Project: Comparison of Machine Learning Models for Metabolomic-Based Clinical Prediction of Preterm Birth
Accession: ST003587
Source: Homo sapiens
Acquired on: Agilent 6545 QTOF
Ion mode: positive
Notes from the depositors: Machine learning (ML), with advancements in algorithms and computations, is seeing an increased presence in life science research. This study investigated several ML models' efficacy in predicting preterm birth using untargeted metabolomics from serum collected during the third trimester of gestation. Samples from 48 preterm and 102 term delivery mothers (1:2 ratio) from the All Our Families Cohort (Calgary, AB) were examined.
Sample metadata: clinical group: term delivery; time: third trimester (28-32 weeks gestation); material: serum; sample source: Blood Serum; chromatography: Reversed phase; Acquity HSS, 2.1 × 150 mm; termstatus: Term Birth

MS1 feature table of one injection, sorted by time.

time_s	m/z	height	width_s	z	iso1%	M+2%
742	451.301	1.7e3	3	1	28	-
742	541.384	1.5e3	5	1	40	-
742	417.198	1.1e3	3	-	-	-
742	513.352	1.7e3	5	1	31	-
742	539.368	1.2e3	5	1	41	-
743	485.321	1.8e3	5	1	26	-
743	473.322	1.0e3	4	1	27	-
744	429.153	1.4e3	6	-	-	-
744	467.371	1.1e3	13	-	-	-
745	568.564	1.1e3	8	1	55	-
745	737.443	1.7e3	3	1	37	-
746	381.203	1.9e3	5	1	24	36
746	521.309	1.4e3	5	1	26	-
746	85.941	1.3e3	5	-	-	-
746	126.967	1.1e3	6	-	-	-
746	101.964	1.0e3	6	-	-	-
746	145.954	2.2e3	5	-	-	-
747	98.961	6.1e3	6	-	-	-
747	143.959	5.8e3	6	-	-	-
747	100.956	2.2e3	6	-	-	-
747	140.995	1.7e3	6	-	-	-
747	114.956	1.2e3	5	-	-	-
747	142.991	8.2e2	6	-	-	-
747	99.968	2.6e3	5	-	-	-
747	139.988	1.8e3	6	-	-	-
748	548.392	1.5e3	3	1	37	-
748	951.562	8.3e2	6	-	-	-
748	451.301	3.5e3	4	1	20	-
748	435.270	8.5e2	5	-	-	-
749	343.220	2.1e3	3	1	17	-
749	503.332	1.6e3	4	1	33	-
749	341.159	1.2e3	8	-	-	-
749	140.067	2.6e3	6	-	-	-
749	529.346	2.4e3	4	1	32	-
749	539.367	2.1e3	6	-	-	-
749	226.951	1.6e3	9	-	-	-
749	507.364	5.3e3	3	1	25	-
749	511.335	4.9e3	6	-	-	-
749	533.379	3.3e3	5	1	32	-
749	517.384	2.7e3	6	1	31	-
749	405.153	2.0e3	8	1	19	-
749	581.376	1.7e3	5	1	33	-
749	577.404	1.4e3	5	1	34	-
749	398.262	1.2e3	4	1	28	-
749	707.374	9.6e2	5	1	35	50
749	441.294	9.4e2	5	-	-	-
749	393.197	9.1e2	5	-	-	-
749	354.299	8.9e2	4	-	-	-
750	515.368	4.6e3	5	1	25	-
750	541.384	2.4e3	5	1	34	-
750	633.468	2.4e3	4	1	34	-
750	90.976	1.5e3	5	-	-	-
750	325.210	1.2e3	4	-	-	-
750	537.350	1.2e3	6	1	38	-
750	473.321	1.1e3	3	-	-	-
750	467.309	9.9e2	6	-	-	-
750	505.347	8.8e2	4	1	36	-
750	491.368	3.9e3	4	1	26	-
750	483.304	2.1e3	4	1	20	-
750	530.440	1.5e3	3	1	38	-
750	449.322	1.3e3	3	1	34	-
750	555.361	1.3e3	5	1	29	-
750	501.352	1.1e3	5	-	-	-
750	263.236	1.0e3	5	-	-	-
750	575.389	9.2e2	5	1	36	-
750	497.319	8.9e2	4	-	-	-
750	475.338	3.3e3	3	1	25	-
750	281.247	2.8e3	5	1	22	-
750	579.360	1.9e3	4	1	33	-
750	507.302	1.9e3	5	1	25	-
750	512.339	1.2e3	6	-	-	-
750	425.135	1.1e3	3	-	-	-
750	615.457	1.0e3	5	1	46	22
750	629.436	8.7e2	6	1	47	-
750	605.438	8.7e2	4	1	38	-
751	437.192	1.8e3	10	1	27	-
751	631.452	1.1e3	5	1	39	-
751	635.484	3.7e3	3	1	31	9
751	553.344	3.2e3	3	1	27	-
751	640.344	1.2e3	3	1	39	-
751	532.455	9.3e2	3	-	-	-
751	657.465	8.9e2	3	1	38	-
752	583.392	2.2e3	6	1	35	-
752	533.317	9.1e2	6	-	-	-
752	465.350	1.2e3	7	1	27	-
753	577.369	2.8e3	3	1	30	-
753	548.611	9.1e2	13	-	-	-
753	381.202	1.1e3	6	1	26	52
754	493.385	1.0e3	6	-	-	-
754	499.336	1.5e3	8	-	-	-
755	455.371	1.1e3	3	-	-	-
755	510.412	9.0e2	3	1	40	-
756	503.368	9.9e2	4	1	38	-
757	91.504	1.8e3	11	-	-	-
757	447.344	1.0e3	11	1	30	-
757	90.507	4.7e3	12	-	-	-
757	126.967	9.6e2	11	-	-	-
758	558.471	1.3e3	4	1	34	-
758	281.247	1.7e3	4	-	-	-
758	139.988	1.5e3	12	-	-	-
758	536.611	1.1e3	11	-	-	-
759	143.959	5.3e3	10	-	-	-
759	99.968	2.3e3	11	-	-	-
759	100.956	1.6e3	11	-	-	-
759	69.994	1.6e3	9	-	-	-
759	85.941	1.0e3	9	-	-	-
759	115.963	1.0e3	10	-	-	-
759	140.995	1.8e3	10	-	-	-
759	114.956	9.8e2	10	-	-	-
760	145.954	2.1e3	10	-	-	-
760	101.964	9.5e2	9	-	-	-
760	98.961	4.6e3	12	-	-	-
760	539.429	1.2e3	4	-	-	-
760	243.883	1.0e3	10	-	-	-
761	457.291	1.0e3	3	1	34	-
761	503.264	9.2e2	8	1	36	48
761	387.181	9.1e2	4	-	-	-
762	366.192	1.0e3	3	-	-	-
763	533.379	2.8e3	4	1	26	-
764	223.168	9.6e2	7	-	-	-
765	521.418	1.5e3	6	1	35	-
765	409.327	2.9e3	3	1	23	-
765	296.293	1.1e3	5	-	-	-
765	551.332	8.5e2	3	-	-	-
766	541.384	1.7e3	7	-	-	-
766	491.309	2.6e3	4	1	24	-
767	535.323	3.3e3	3	1	29	-
767	513.290	1.1e3	4	1	25	-
767	558.397	1.2e3	4	-	-	-
769	465.317	8.3e2	3	-	-	-
770	460.267	9.0e2	22	1	33	-
771	502.387	1.6e3	3	1	32	-
771	479.312	1.2e3	3	1	32	-
772	463.338	2.0e3	3	1	23	-
773	525.307	8.9e2	4	-	-	-
774	959.749	2.0e3	2	1	48	-
774	981.732	1.4e3	3	1	53	-
774	556.455	1.2e3	5	1	35	-
774	433.366	1.1e3	4	-	-	-
774	584.487	3.9e3	5	1	31	-
777	539.428	2.2e3	6	1	30	-
777	613.367	1.7e3	6	1	33	-
777	614.451	9.1e2	9	-	-	-
777	577.402	8.6e2	5	-	-	-
778	605.376	2.9e3	4	1	25	-
778	519.400	1.6e3	6	1	29	-
778	581.376	1.0e3	5	1	38	-
778	559.394	6.2e3	3	1	25	-
778	541.384	4.8e3	5	1	36	-
778	511.335	3.2e3	6	1	27	-
778	543.399	2.7e3	6	-	-	-
778	535.395	1.8e3	7	1	35	-
778	487.337	1.0e3	5	1	33	-
778	519.306	2.9e3	3	1	25	-
778	557.378	1.3e3	7	1	39	-
779	558.470	1.6e3	5	1	38	-
779	635.483	1.1e3	7	1	36	-
779	281.247	2.1e3	4	-	-	-
779	579.401	1.2e3	4	-	-	-
780	633.468	1.7e3	6	-	-	-
780	541.444	1.4e3	5	1	29	-
780	675.377	1.4e3	4	1	33	-
780	317.268	1.3e3	5	1	23	-
780	586.502	2.5e3	6	1	34	-
780	491.308	1.2e3	5	1	31	-
780	537.350	3.0e3	5	1	30	-
780	533.379	1.1e3	6	1	38	-
780	565.381	9.4e2	6	1	39	-
781	226.950	2.9e3	8	-	-	-
781	493.325	4.2e3	6	1	24	11
781	517.384	2.9e3	5	-	-	-
781	539.367	2.5e3	6	1	31	-
781	158.964	1.9e3	18	-	-	-
781	90.976	1.8e3	6	-	-	-
781	469.325	1.2e3	6	1	34	-
782	515.306	9.4e2	7	1	34	-
782	619.428	1.2e3	3	1	33	-
782	396.222	1.0e3	9	-	-	-
783	597.447	1.3e3	3	1	36	-
783	397.215	1.9e3	9	1	22	15
783	395.219	5.8e3	9	-	-	-
784	406.328	3.9e3	7	1	25	-
784	90.507	1.1e3	4	-	-	-
784	105.954	1.0e3	4	-	-	-
785	469.387	5.5e3	3	1	20	-
785	514.445	3.7e3	3	1	27	-
785	143.959	1.8e3	4	-	-	-
785	184.985	3.0e3	4	-	-	-
785	103.955	2.5e3	4	-	-	-
785	98.961	1.7e3	4	-	-	-
786	243.941	8.8e2	96	-	-	-
786	535.333	3.8e3	5	1	25	-
787	639.455	2.1e3	6	1	37	-
787	511.335	1.8e3	4	1	31	-
787	567.398	1.2e3	6	-	-	-
787	537.350	1.0e3	8	1	36	-
787	565.382	1.0e3	6	-	-	-
787	493.325	3.1e3	5	1	25	-
787	457.325	1.6e3	5	-	-	-
787	90.976	1.5e3	7	-	-	-
